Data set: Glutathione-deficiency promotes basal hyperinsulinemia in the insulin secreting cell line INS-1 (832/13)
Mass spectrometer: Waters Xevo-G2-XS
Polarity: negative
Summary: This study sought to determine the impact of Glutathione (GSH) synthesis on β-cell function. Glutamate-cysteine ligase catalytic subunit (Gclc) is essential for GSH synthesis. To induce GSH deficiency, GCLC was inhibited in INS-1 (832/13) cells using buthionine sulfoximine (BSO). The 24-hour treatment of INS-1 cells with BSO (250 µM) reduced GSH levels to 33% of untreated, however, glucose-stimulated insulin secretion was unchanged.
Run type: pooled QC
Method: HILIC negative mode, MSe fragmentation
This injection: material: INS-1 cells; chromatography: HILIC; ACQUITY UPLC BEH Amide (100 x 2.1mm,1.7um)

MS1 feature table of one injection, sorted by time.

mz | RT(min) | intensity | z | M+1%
362.893 | 3.40 | 1.3e4 | - | -
360.935 | 3.40 | 1.2e4 | - | -
278.975 | 3.40 | 1.1e4 | - | -
440.872 | 3.40 | 1.1e4 | - | -
329.921 | 3.40 | 1.1e4 | - | -
484.879 | 3.40 | 1.1e4 | - | -
252.940 | 3.40 | 1.1e4 | - | -
200.952 | 3.40 | 1.1e4 | - | -
403.944 | 3.40 | 1.0e4 | - | -
234.926 | 3.40 | 1.0e4 | - | -
318.886 | 3.40 | 9.4e3 | - | -
382.903 | 3.40 | 8.8e3 | - | -
134.884 | 3.40 | 8.5e3 | - | -
303.928 | 3.40 | 8.3e3 | - | -
221.994 | 3.40 | 8.0e3 | - | -
508.916 | 3.40 | 7.1e3 | - | -
361.896 | 3.40 | 6.6e3 | - | -
483.884 | 3.40 | 6.5e3 | - | -
335.902 | 3.40 | 5.4e3 | - | -
304.926 | 3.40 | 5.4e3 | - | -
439.877 | 3.40 | 5.1e3 | - | -
440.989 | 3.40 | 4.5e3 | - | -
236.930 | 3.40 | 4.4e3 | - | -
241.000 | 3.40 | 4.4e3 | - | -
447.953 | 3.40 | 3.8e3 | - | -
324.076 | 3.40 | 3.4e3 | - | -
401.103 | 3.40 | 3.3e3 | - | -
208.039 | 3.40 | 3.2e3 | - | -
168.831 | 3.40 | 2.9e3 | - | -
515.015 | 3.40 | 2.8e3 | - | -
442.991 | 3.40 | 2.7e3 | - | -
472.139 | 3.40 | 2.6e3 | - | -
281.962 | 3.40 | 2.5e3 | - | -
270.077 | 3.40 | 2.4e3 | - | -
446.964 | 3.40 | 2.3e3 | - | -
232.925 | 3.42 | 2.6e4 | - | -
164.837 | 3.42 | 1.9e4 | - | -
194.048 | 3.42 | 1.7e4 | - | -
172.957 | 3.42 | 1.2e4 | - | -
159.844 | 3.42 | 1.2e4 | - | -
161.841 | 3.42 | 1.1e4 | - | -
166.834 | 3.42 | 8.4e3 | - | -
250.980 | 3.42 | 6.9e3 | - | -
256.958 | 3.42 | 6.0e3 | - | -
196.993 | 3.42 | 5.9e3 | - | -
337.898 | 3.42 | 4.6e3 | - | -
396.868 | 3.42 | 4.5e3 | - | -
163.839 | 3.42 | 4.4e3 | - | -
611.213 | 3.42 | 3.8e3 | - | -
268.900 | 3.42 | 3.8e3 | - | -
322.082 | 3.42 | 3.2e3 | - | -
292.891 | 3.42 | 2.8e3 | - | -
448.176 | 3.42 | 2.7e3 | - | -
208.933 | 3.43 | 2.6e4 | - | -
293.180 | 3.43 | 1.9e4 | - | -
253.071 | 3.43 | 1.5e4 | - | -
243.134 | 3.43 | 1.4e4 | - | -
221.128 | 3.43 | 1.4e4 | - | -
210.930 | 3.43 | 1.2e4 | - | -
292.178 | 3.43 | 1.1e4 | - | -
501.204 | 3.43 | 9.7e3 | - | -
503.197 | 3.43 | 8.6e3 | - | -
575.315 | 3.43 | 5.8e3 | - | -
315.050 | 3.43 | 5.4e3 | - | -
271.191 | 3.43 | 4.3e3 | - | -
544.213 | 3.43 | 3.8e3 | - | -
302.065 | 3.43 | 3.7e3 | - | -
513.177 | 3.43 | 3.7e3 | - | -
357.081 | 3.43 | 3.6e3 | - | -
473.178 | 3.43 | 3.3e3 | - | -
626.366 | 3.43 | 3.1e3 | - | -
332.057 | 3.43 | 2.8e3 | - | -
873.709 | 3.43 | 2.5e3 | - | -
299.072 | 3.43 | 2.5e3 | - | -
490.198 | 3.43 | 2.3e3 | - | -
309.101 | 3.45 | 5.5e4 | - | -
337.133 | 3.45 | 5.5e4 | 1 | 14
371.103 | 3.45 | 5.1e4 | 1 | 19
219.042 | 3.45 | 2.4e4 | - | -
469.140 | 3.45 | 1.8e4 | 1 | 27
224.067 | 3.45 | 1.4e4 | - | -
442.140 | 3.45 | 1.4e4 | 1 | 26
400.102 | 3.45 | 1.3e4 | - | -
540.177 | 3.45 | 1.1e4 | 1 | 33
182.011 | 3.45 | 8.5e3 | - | -
597.303 | 3.45 | 7.7e3 | - | -
399.105 | 3.45 | 7.2e3 | - | -
119.035 | 3.45 | 6.5e3 | - | -
375.143 | 3.45 | 5.5e3 | - | -
419.168 | 3.45 | 5.4e3 | 1 | 32
422.278 | 3.45 | 5.2e3 | - | -
272.035 | 3.45 | 4.5e3 | - | -
423.281 | 3.45 | 4.2e3 | - | -
403.306 | 3.45 | 4.2e3 | - | -
158.906 | 3.45 | 3.8e3 | - | -
699.214 | 3.45 | 3.6e3 | - | -
330.203 | 3.45 | 3.5e3 | - | -
351.233 | 3.45 | 3.3e3 | - | -
358.090 | 3.45 | 3.3e3 | - | -
402.300 | 3.45 | 3.2e3 | - | -
401.110 | 3.45 | 3.1e3 | - | -
402.140 | 3.45 | 2.9e3 | - | -
180.858 | 3.45 | 2.6e3 | - | -
327.215 | 3.45 | 2.5e3 | - | -
432.149 | 3.45 | 2.4e3 | - | -
490.207 | 3.45 | 2.4e3 | - | -
357.274 | 3.45 | 2.3e3 | - | -
155.911 | 3.47 | 3.8e4 | - | -
157.906 | 3.47 | 3.0e4 | - | -
348.052 | 3.47 | 1.7e4 | - | -
258.056 | 3.47 | 1.2e4 | - | -
345.254 | 3.47 | 1.0e4 | - | -
344.249 | 3.47 | 7.9e3 | - | -
421.268 | 3.47 | 7.0e3 | - | -
350.051 | 3.47 | 6.6e3 | - | -
494.384 | 3.47 | 6.4e3 | - | -
156.910 | 3.47 | 4.8e3 | - | -
499.317 | 3.47 | 3.8e3 | - | -
308.034 | 3.47 | 3.3e3 | - | -
385.244 | 3.47 | 2.7e3 | - | -
395.229 | 3.47 | 2.2e3 | - | -
261.054 | 3.49 | 1.3e4 | - | -
295.106 | 3.50 | 1.1e4 | - | -
118.039 | 3.50 | 7.1e3 | - | -
299.220 | 3.50 | 5.2e3 | - | -
328.161 | 3.50 | 4.6e3 | - | -
298.217 | 3.50 | 3.4e3 | - | -
185.056 | 3.50 | 3.1e3 | - | -
598.329 | 3.50 | 2.7e3 | - | -
266.903 | 3.50 | 2.3e3 | - | -
182.929 | 3.52 | 2.2e4 | - | -
208.061 | 3.52 | 1.4e4 | - | -
184.926 | 3.52 | 1.0e4 | - | -
526.163 | 3.52 | 3.8e3 | - | -
107.035 | 3.52 | 3.4e3 | - | -
183.928 | 3.52 | 2.8e3 | - | -
256.237 | 3.52 | 2.2e3 | - | -
130.088 | 3.53 | 7.1e4 | - | -
162.839 | 3.53 | 4.6e4 | - | -
113.036 | 3.53 | 4.4e3 | - | -
207.161 | 3.55 | 4.2e4 | - | -
206.159 | 3.55 | 1.9e4 | - | -
555.349 | 3.55 | 1.2e4 | 1 | 34
212.339 | 3.55 | 7.9e3 | - | -
205.158 | 3.55 | 5.7e3 | - | -
192.039 | 3.55 | 4.4e3 | - | -
371.228 | 3.55 | 4.1e3 | - | -
148.013 | 3.55 | 3.8e3 | - | -
210.057 | 3.55 | 3.5e3 | - | -
136.890 | 3.55 | 3.0e3 | - | -
300.967 | 3.55 | 2.6e3 | - | -
826.555 | 3.55 | 2.3e3 | - | -
597.181 | 3.57 | 5.1e4 | 1 | 27
134.893 | 3.57 | 8.0e3 | - | -
325.188 | 3.57 | 3.8e3 | - | -
686.330 | 3.57 | 3.4e3 | 1 | 44
601.176 | 3.57 | 2.5e3 | - | -
186.044 | 3.58 | 3.4e4 | - | -
89.023 | 3.58 | 1.1e4 | - | -
662.328 | 3.58 | 5.7e3 | 1 | 35
194.992 | 3.58 | 2.6e3 | - | -
235.042 | 3.58 | 2.4e3 | - | -
132.011 | 3.60 | 1.6e4 | - | -
642.360 | 3.60 | 5.8e3 | 1 | 41
208.043 | 3.60 | 2.7e3 | - | -
165.980 | 3.60 | 2.3e3 | - | -
640.347 | 3.62 | 3.9e3 | 1 | 35
381.080 | 3.62 | 3.2e3 | - | -
191.038 | 3.63 | 4.5e4 | - | -
147.030 | 3.63 | 2.5e4 | - | -
201.024 | 3.63 | 9.8e3 | 1 | 20
412.304 | 3.63 | 3.2e3 | - | -
111.019 | 3.65 | 5.6e3 | - | -
222.990 | 3.65 | 3.3e3 | - | -
360.239 | 3.65 | 3.2e3 | - | -
596.296 | 3.65 | 2.7e3 | - | -
257.175 | 3.65 | 2.7e3 | - | -
267.063 | 3.67 | 3.4e4 | 1 | 10
248.973 | 3.67 | 1.8e4 | - | -
189.033 | 3.67 | 1.6e4 | - | -
155.045 | 3.67 | 1.6e4 | - | -
207.113 | 3.67 | 1.2e4 | - | -
195.810 | 3.67 | 7.5e3 | - | -
572.297 | 3.67 | 4.2e3 | - | -
614.328 | 3.67 | 2.6e3 | - | -
143.045 | 3.67 | 2.5e3 | - | -
197.807 | 3.69 | 9.9e3 | - | -
180.050 | 3.69 | 5.0e3 | - | -
199.804 | 3.69 | 4.8e3 | - | -
300.068 | 3.69 | 3.1e3 | - | -
233.078 | 3.69 | 2.6e3 | - | -
568.267 | 3.70 | 1.3e4 | 1 | 32
570.283 | 3.70 | 8.2e3 | - | -
405.224 | 3.70 | 3.2e3 | - | -
544.268 | 3.72 | 5.4e3 | 1 | 32
454.145 | 3.72 | 2.9e3 | - | -
441.232 | 3.72 | 2.6e3 | - | -
524.298 | 3.74 | 3.3e4 | 1 | 25
142.049 | 3.74 | 2.8e4 | - | -
321.065 | 3.74 | 2.1e4 | 1 | 9
